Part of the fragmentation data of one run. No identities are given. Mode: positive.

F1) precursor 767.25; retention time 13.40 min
(75.0233 : 37)
(75.0258 : 36)
(117.0717 : 151)
(286.2203 : 99)
(328.2634 : 999)
(329.2711 : 210)
(330.2598 : 37)
(330.2649 : 39)
(330.2701 : 37)
(346.2780 : 136)
(347.2814 : 32)
(368.2573 : 78)

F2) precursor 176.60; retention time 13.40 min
(65.0374 : 68)
(75.0254 : 116)
(75.0279 : 78)
(91.0503 : 33)
(91.0543 : 50)
(93.0300 : 35)
(93.0327 : 49)
(121.0281 : 68)
(149.0226 : 999)
(150.0282 : 110)
(150.0316 : 56)

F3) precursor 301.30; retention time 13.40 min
(71.0847 : 32)
(74.0427 : 47)
(75.0242 : 999)
(76.0232 : 61)
(88.0564 : 52)
(117.0730 : 64)
(149.0209 : 96)
(242.2299 : 197)
(243.2276 : 39)
(258.1851 : 86)
(286.2203 : 970)
(287.2210 : 354)
(287.2401 : 62)
(288.2163 : 73)

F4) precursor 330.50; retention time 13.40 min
(75.0242 : 999)
(76.0245 : 224)
(77.0214 : 96)
(117.0714 : 273)
(118.0717 : 39)
(242.2277 : 145)
(286.2179 : 344)
(287.2210 : 131)
(328.2661 : 85)

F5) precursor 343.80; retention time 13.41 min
(75.0242 : 999)
(76.0245 : 36)
(117.0714 : 201)
(230.2099 : 43)
(242.2277 : 101)
(242.2321 : 94)
(286.2179 : 561)
(287.2210 : 206)
(288.2067 : 34)
(288.2163 : 65)
(288.2211 : 67)
(288.2283 : 48)
(328.2661 : 39)

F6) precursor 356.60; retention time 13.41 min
(75.0230 : 890)
(75.0303 : 155)
(76.0245 : 103)
(117.0714 : 207)
(118.0303 : 482)
(200.1979 : 115)
(256.2057 : 999)
(256.2216 : 347)
(257.2114 : 245)
(270.1422 : 193)
(274.2168 : 389)
(286.2203 : 303)
(350.1288 : 90)
(352.2911 : 193)

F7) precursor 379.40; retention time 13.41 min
(75.0242 : 549)
(117.0714 : 140)
(118.0288 : 250)
(207.0308 : 106)
(256.2125 : 558)
(257.2114 : 164)
(266.9984 : 113)
(274.2144 : 182)
(274.2238 : 205)
(286.2179 : 326)
(286.2346 : 104)
(328.2712 : 106)
(368.2548 : 999)
(369.2651 : 428)

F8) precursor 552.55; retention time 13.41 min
(75.0254 : 321)
(89.0585 : 89)
(117.0730 : 436)
(135.0802 : 154)
(248.0224 : 102)
(286.2203 : 999)
(287.2210 : 218)
(328.2635 : 480)
(329.2661 : 123)
(346.2782 : 461)
(347.2763 : 110)
(358.1530 : 89)
(368.2602 : 188)
(438.1704 : 109)

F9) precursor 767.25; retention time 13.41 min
(117.0714 : 99)
(286.2155 : 69)
(328.2635 : 999)
(329.2686 : 210)
(330.2650 : 44)
(346.2782 : 131)
(368.2575 : 109)

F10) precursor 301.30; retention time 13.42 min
(74.0419 : 39)
(75.0246 : 999)
(76.0248 : 75)
(77.0230 : 50)
(88.0568 : 52)
(117.0719 : 70)
(149.0214 : 58)
(242.2283 : 156)
(243.2282 : 51)
(258.1879 : 58)
(286.1994 : 34)
(286.2209 : 994)
(287.2240 : 219)
(288.2193 : 61)

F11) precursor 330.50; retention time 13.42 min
(75.0246 : 999)
(76.0261 : 200)
(77.0218 : 83)
(117.0703 : 246)
(118.0721 : 38)
(242.2261 : 128)
(242.2305 : 131)
(286.2185 : 320)
(287.2216 : 120)
(328.2641 : 81)

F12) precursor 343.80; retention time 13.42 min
(75.0246 : 999)
(76.0236 : 39)
(76.0273 : 46)
(117.0719 : 215)
(230.2105 : 50)
(230.2148 : 47)
(242.2305 : 116)
(286.2185 : 654)
(287.2216 : 224)
(288.2193 : 56)
(328.2616 : 36)
(328.2692 : 41)

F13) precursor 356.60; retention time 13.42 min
(75.0246 : 958)
(75.0307 : 290)
(117.0749 : 167)
(118.0307 : 356)
(242.1142 : 110)
(256.2063 : 999)
(257.2120 : 179)
(270.1358 : 350)
(271.1429 : 193)
(272.1541 : 138)
(274.2220 : 262)
(286.2161 : 547)
(350.1321 : 324)
(352.2865 : 193)

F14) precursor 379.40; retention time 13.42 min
(75.0258 : 502)
(117.0719 : 149)
(118.0292 : 294)
(256.2086 : 572)
(256.2244 : 119)
(257.2052 : 111)
(274.2220 : 228)
(286.2185 : 319)
(300.1898 : 132)
(300.2093 : 97)
(328.2641 : 159)
(368.2581 : 999)
(369.2631 : 327)
(370.2503 : 111)

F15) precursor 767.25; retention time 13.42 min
(117.0703 : 145)
(286.2209 : 87)
(328.2641 : 999)
(329.2718 : 203)
(330.2708 : 39)
(346.2762 : 133)
(368.2554 : 89)

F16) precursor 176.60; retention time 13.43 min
(65.0352 : 75)
(65.0374 : 86)
(69.0680 : 61)
(75.0242 : 297)
(91.0530 : 87)
(91.0557 : 75)
(98.9594 : 106)
(119.0439 : 57)
(119.0470 : 90)
(121.0251 : 67)
(121.0282 : 89)
(149.0227 : 999)
(150.0213 : 73)
(150.0265 : 106)

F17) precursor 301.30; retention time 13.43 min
(74.0415 : 35)
(75.0242 : 999)
(76.0245 : 63)
(88.0577 : 41)
(117.0684 : 47)
(149.0210 : 48)
(242.2148 : 37)
(242.2301 : 180)
(243.2300 : 42)
(258.1785 : 43)
(258.1921 : 57)
(286.2182 : 888)
(287.2189 : 256)
(288.2190 : 69)

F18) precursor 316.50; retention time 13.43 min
(74.0391 : 68)
(75.0242 : 999)
(86.0979 : 68)
(93.0708 : 68)
(117.0715 : 146)
(118.0319 : 378)
(214.1932 : 68)
(256.2060 : 587)
(256.2285 : 82)
(257.2071 : 98)
(257.2184 : 136)
(258.1944 : 227)
(259.1926 : 107)
(274.2170 : 215)

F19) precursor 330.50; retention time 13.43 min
(75.0242 : 999)
(76.0245 : 212)
(77.0214 : 83)
(117.0715 : 235)
(118.0733 : 32)
(242.2301 : 123)
(286.2182 : 288)
(287.2213 : 250)
(328.2664 : 77)

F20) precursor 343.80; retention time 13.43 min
(75.0242 : 999)
(76.0245 : 43)
(117.0715 : 176)
(230.2059 : 32)
(230.2102 : 43)
(230.2144 : 36)
(242.2279 : 113)
(286.2182 : 571)
(287.2213 : 181)
(288.2166 : 45)
(288.2238 : 38)

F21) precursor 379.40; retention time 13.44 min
(75.0242 : 503)
(117.0715 : 164)
(118.0288 : 204)
(256.2082 : 400)
(257.2071 : 95)
(274.2217 : 167)
(286.2206 : 291)
(287.2165 : 107)
(300.1992 : 83)
(328.2638 : 115)
(368.2606 : 999)
(368.2823 : 145)
(369.2466 : 144)
(369.2655 : 238)

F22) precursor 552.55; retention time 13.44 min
(75.0242 : 319)
(117.0684 : 337)
(117.0745 : 373)
(133.0844 : 152)
(135.0819 : 161)
(286.2182 : 999)
(286.2396 : 146)
(287.2237 : 217)
(328.2664 : 441)
(329.2792 : 128)
(346.2759 : 520)
(347.2845 : 169)
(368.2498 : 153)
(368.2633 : 154)

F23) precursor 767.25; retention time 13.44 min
(117.0715 : 99)
(286.2158 : 68)
(286.2206 : 76)
(328.2664 : 999)
(329.2715 : 187)
(330.2628 : 35)
(330.2705 : 34)
(346.2759 : 138)
(368.2552 : 58)
(368.2633 : 57)
(368.2715 : 33)

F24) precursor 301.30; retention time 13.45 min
(71.0855 : 31)
(75.0251 : 999)
(76.0241 : 57)
(88.0547 : 42)
(117.0695 : 43)
(149.0204 : 67)
(242.2315 : 191)
(243.2292 : 35)
(258.1935 : 61)
(286.2196 : 984)
(287.2203 : 332)
(288.2204 : 61)

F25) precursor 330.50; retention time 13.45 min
(75.0238 : 999)
(76.0253 : 226)
(77.0211 : 88)
(117.0710 : 221)
(118.0712 : 37)
(242.2293 : 157)
(286.2172 : 286)
(287.2203 : 124)
(328.2628 : 68)

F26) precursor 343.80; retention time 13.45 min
(75.0238 : 999)
(76.0241 : 44)
(76.0278 : 34)
(117.0710 : 185)
(230.2115 : 34)
(242.2271 : 101)
(286.2172 : 576)
(287.2203 : 354)
(288.2132 : 35)
(288.2180 : 36)

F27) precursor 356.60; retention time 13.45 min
(75.0238 : 638)
(118.0298 : 436)
(242.1064 : 233)
(243.1192 : 174)
(256.2096 : 999)
(257.2153 : 223)
(270.1415 : 824)
(271.1462 : 389)
(272.1575 : 175)
(274.2161 : 288)
(286.2172 : 203)
(350.1334 : 668)
(351.1370 : 213)
(352.2824 : 202)

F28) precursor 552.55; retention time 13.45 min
(75.0238 : 215)
(117.0725 : 367)
(135.0797 : 137)
(286.2172 : 999)
(287.2179 : 207)
(328.2628 : 347)
(329.2576 : 110)
(346.2800 : 364)
(347.2755 : 116)
(347.2860 : 130)
(368.2594 : 132)
(368.2703 : 97)
(399.1516 : 124)
(438.1754 : 125)

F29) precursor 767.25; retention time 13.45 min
(117.0710 : 122)
(286.2220 : 88)
(328.2653 : 999)
(329.2679 : 179)
(330.2694 : 37)
(346.2748 : 118)
(368.2594 : 90)

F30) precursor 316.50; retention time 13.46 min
(74.0391 : 109)
(75.0255 : 999)
(76.0294 : 73)
(86.0953 : 73)
(95.0833 : 97)
(117.0730 : 73)
(118.0334 : 340)
(256.2080 : 625)
(257.2137 : 207)
(258.1919 : 258)
(272.1978 : 85)
(272.2094 : 85)
(274.2145 : 97)
(274.2261 : 122)

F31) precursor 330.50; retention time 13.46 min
(75.0242 : 999)
(76.0257 : 243)
(77.0227 : 88)
(117.0715 : 245)
(118.0732 : 41)
(242.2278 : 144)
(243.2298 : 100)
(243.2342 : 88)
(243.2408 : 50)
(286.2179 : 305)
(287.2210 : 119)
(328.2661 : 77)

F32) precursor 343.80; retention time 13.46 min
(75.0242 : 999)
(76.0245 : 37)
(117.0715 : 181)
(242.2278 : 73)
(286.2179 : 421)
(287.2210 : 124)

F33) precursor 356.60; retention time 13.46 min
(75.0255 : 705)
(118.0319 : 395)
(242.1048 : 255)
(243.1089 : 157)
(256.2103 : 999)
(256.2283 : 151)
(257.2137 : 275)
(270.1375 : 818)
(271.1516 : 391)
(272.1559 : 178)
(274.2191 : 269)
(286.2155 : 299)
(350.1368 : 602)
(352.2832 : 189)

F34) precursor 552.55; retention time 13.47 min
(75.0255 : 204)
(89.0573 : 105)
(117.0730 : 356)
(133.0859 : 112)
(135.0818 : 126)
(181.0982 : 105)
(286.2203 : 999)
(287.2234 : 245)
(328.2686 : 367)
(346.2782 : 442)
(347.2763 : 121)
(368.2602 : 178)
(399.1552 : 126)
(438.1852 : 112)

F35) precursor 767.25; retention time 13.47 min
(75.0242 : 30)
(117.0715 : 148)
(286.2179 : 95)
(328.2661 : 999)
(329.2686 : 183)
(330.2650 : 35)
(346.2782 : 102)
(368.2602 : 110)

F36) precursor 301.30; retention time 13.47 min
(75.0254 : 999)
(76.0244 : 73)
(77.0201 : 34)
(88.0563 : 41)
(117.0728 : 55)
(149.0241 : 84)
(242.2295 : 152)
(243.2338 : 36)
(258.1846 : 48)
(258.1937 : 51)
(286.2198 : 922)
(287.2229 : 236)
(287.2397 : 59)
(288.2134 : 67)

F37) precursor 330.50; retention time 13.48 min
(75.0242 : 999)
(76.0244 : 177)
(77.0214 : 69)
(117.0713 : 186)
(118.0731 : 31)
(242.2295 : 124)
(243.2250 : 79)
(243.2316 : 92)
(243.2360 : 80)
(286.2174 : 283)
(287.2205 : 242)
(288.2182 : 83)
(328.2655 : 66)

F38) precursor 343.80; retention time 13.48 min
(75.0242 : 999)
(76.0232 : 30)
(76.0269 : 35)
(117.0713 : 143)
(230.2074 : 37)
(230.2117 : 33)
(242.2273 : 90)
(286.2174 : 497)
(287.2205 : 171)
(288.2158 : 42)

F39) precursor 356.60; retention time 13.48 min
(75.0254 : 999)
(117.0713 : 275)
(118.0302 : 490)
(242.1066 : 300)
(243.1172 : 246)
(256.1241 : 195)
(256.2053 : 977)
(257.2065 : 211)
(270.1394 : 859)
(271.1441 : 342)
(274.2163 : 383)
(286.2245 : 643)
(350.1282 : 659)
(352.2799 : 195)

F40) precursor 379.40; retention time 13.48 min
(75.0254 : 676)
(117.0713 : 285)
(118.0302 : 316)
(149.0224 : 123)
(256.2053 : 765)
(257.2110 : 168)
(274.2163 : 320)
(286.2174 : 476)
(287.2205 : 202)
(318.2083 : 150)
(328.2706 : 151)
(368.2379 : 191)
(368.2596 : 999)
(369.2590 : 264)

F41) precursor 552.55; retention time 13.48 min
(75.0266 : 254)
(89.0598 : 109)
(117.0728 : 388)
(135.0816 : 135)
(181.0979 : 183)
(286.2198 : 999)
(286.2412 : 139)
(287.2205 : 206)
(328.2680 : 336)
(346.2802 : 492)
(347.2836 : 107)
(368.2541 : 165)
(399.1516 : 114)
(438.1607 : 171)

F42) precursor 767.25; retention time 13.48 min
(117.0713 : 132)
(286.2174 : 76)
(286.2222 : 69)
(328.2655 : 999)
(329.2680 : 191)
(330.2618 : 35)
(330.2644 : 35)
(346.2776 : 134)
(368.2622 : 65)

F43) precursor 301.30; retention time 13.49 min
(71.0875 : 38)
(75.0259 : 999)
(76.0261 : 83)
(77.0219 : 42)
(88.0582 : 51)
(117.0718 : 58)
(149.0212 : 89)
(242.2301 : 159)
(243.2388 : 37)
(258.1897 : 62)
(286.2179 : 906)
(287.2234 : 271)
(288.2187 : 62)
(288.2331 : 45)

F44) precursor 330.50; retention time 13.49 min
(75.0247 : 999)
(76.0261 : 210)
(77.0219 : 94)
(117.0718 : 217)
(118.0721 : 32)
(242.2301 : 132)
(286.2179 : 290)
(287.2210 : 110)
(328.2659 : 70)

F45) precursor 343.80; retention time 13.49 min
(75.0247 : 999)
(76.0249 : 41)
(76.0274 : 39)
(117.0718 : 210)
(230.2123 : 46)
(242.2301 : 88)
(286.2203 : 514)
(287.2234 : 169)
(288.2139 : 35)
(288.2235 : 45)

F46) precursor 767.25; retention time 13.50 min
(117.0734 : 73)
(286.2179 : 84)
(328.2659 : 999)
(329.2711 : 223)
(330.2623 : 44)
(338.0542 : 36)
(346.2727 : 116)
(368.2600 : 109)

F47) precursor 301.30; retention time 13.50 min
(71.0836 : 36)
(75.0243 : 999)
(76.0258 : 52)
(77.0228 : 35)
(88.0565 : 37)
(117.0730 : 56)
(149.0209 : 120)
(242.2276 : 195)
(243.2363 : 40)
(258.1826 : 55)
(286.2201 : 992)
(287.2184 : 333)
(288.2137 : 76)

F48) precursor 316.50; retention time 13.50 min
(75.0219 : 727)
(75.0243 : 999)
(86.0928 : 156)
(118.0289 : 420)
(118.0334 : 422)
(256.2011 : 503)
(256.2056 : 720)
(256.2146 : 489)
(256.2191 : 325)
(257.2090 : 172)
(258.1849 : 219)
(258.1917 : 219)
(274.2119 : 187)
(274.2189 : 187)

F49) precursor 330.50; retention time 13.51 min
(75.0243 : 999)
(76.0258 : 217)
(77.0228 : 85)
(117.0715 : 249)
(118.0733 : 34)
(242.2276 : 153)
(286.2177 : 311)
(287.2208 : 140)
(328.2658 : 77)

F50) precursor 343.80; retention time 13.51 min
(75.0243 : 999)
(76.0258 : 40)
(117.0715 : 159)
(242.2298 : 76)
(286.2177 : 515)
(287.2208 : 145)
(288.2137 : 48)

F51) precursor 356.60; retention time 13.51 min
(74.0404 : 108)
(75.0256 : 959)
(117.0730 : 191)
(118.0289 : 497)
(200.1998 : 162)
(256.2124 : 999)
(257.2113 : 243)
(270.1373 : 175)
(274.2143 : 300)
(286.2249 : 467)
(300.2036 : 108)
(350.1443 : 121)
(352.2749 : 189)
(352.2935 : 149)

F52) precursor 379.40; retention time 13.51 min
(75.0256 : 449)
(117.0700 : 218)
(118.0289 : 316)
(256.2079 : 500)
(257.2022 : 111)
(257.2113 : 99)
(274.2213 : 248)
(286.2177 : 336)
(287.2160 : 87)
(328.2683 : 132)
(368.2571 : 999)
(368.2869 : 93)
(369.2566 : 358)
(370.2629 : 92)

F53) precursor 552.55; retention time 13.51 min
(75.0243 : 241)
(75.0268 : 280)
(117.0715 : 386)
(117.0746 : 337)
(286.2201 : 999)
(287.2160 : 202)
(287.2208 : 250)
(287.2256 : 186)
(328.2607 : 330)
(328.2658 : 383)
(328.2709 : 470)
(328.2862 : 171)
(346.2700 : 486)
(346.2910 : 252)

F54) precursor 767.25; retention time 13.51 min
(117.0715 : 126)
(286.2177 : 86)
(286.2224 : 90)
(328.2658 : 999)
(329.2683 : 226)
(330.2621 : 35)
(330.2673 : 33)
(330.2724 : 30)
(346.2752 : 144)
(347.2786 : 36)
(368.2463 : 32)
(368.2544 : 56)
(368.2599 : 57)

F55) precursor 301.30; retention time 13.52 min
(75.0246 : 856)
(76.0261 : 58)
(77.0206 : 32)
(88.0581 : 37)
(117.0718 : 39)
(149.0229 : 127)
(242.2344 : 164)
(243.2321 : 52)
(258.1852 : 55)
(286.1988 : 30)
(286.2203 : 999)
(287.2186 : 451)
(287.2473 : 32)
(288.2235 : 77)

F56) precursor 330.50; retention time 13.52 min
(75.0246 : 999)
(76.0261 : 177)
(77.0231 : 69)
(117.0718 : 212)
(118.0736 : 35)
(242.2279 : 126)
(286.2179 : 289)
(287.2210 : 109)
(328.2659 : 68)

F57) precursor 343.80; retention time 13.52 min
(75.0259 : 999)
(76.0237 : 30)
(117.0718 : 167)
(230.2080 : 40)
(230.2123 : 34)
(242.2301 : 114)
(286.2179 : 595)
(287.2210 : 201)
(288.2211 : 45)
(328.2685 : 33)

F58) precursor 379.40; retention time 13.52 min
(75.0246 : 681)
(117.0718 : 274)
(118.0322 : 272)
(149.0247 : 169)
(256.2081 : 553)
(257.2138 : 108)
(274.2215 : 244)
(286.2179 : 435)
(287.2162 : 108)
(300.1964 : 123)
(318.2112 : 115)
(328.2659 : 244)
(368.2627 : 999)
(369.2649 : 298)

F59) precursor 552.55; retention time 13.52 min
(75.0259 : 233)
(89.0576 : 124)
(117.0718 : 475)
(133.0830 : 108)
(181.1003 : 107)
(286.2227 : 999)
(287.2210 : 223)
(328.2659 : 349)
(346.2728 : 488)
(347.2761 : 138)
(368.2491 : 159)
(368.2600 : 152)
(399.1520 : 122)
(438.1758 : 173)

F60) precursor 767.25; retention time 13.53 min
(117.0718 : 102)
(286.2179 : 83)
(328.2659 : 999)
(329.2685 : 179)
(330.2700 : 46)
(346.2806 : 106)
(352.2777 : 30)
(368.2600 : 165)
(369.2622 : 41)

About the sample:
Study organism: Water
Study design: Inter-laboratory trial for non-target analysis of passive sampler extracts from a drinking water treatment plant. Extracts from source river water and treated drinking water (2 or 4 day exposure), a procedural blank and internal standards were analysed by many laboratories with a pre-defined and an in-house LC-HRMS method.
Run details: method: in-house method, reversed-phase LC-HRMS; material: river water passive sampler extract
Tags: Network
MassIVE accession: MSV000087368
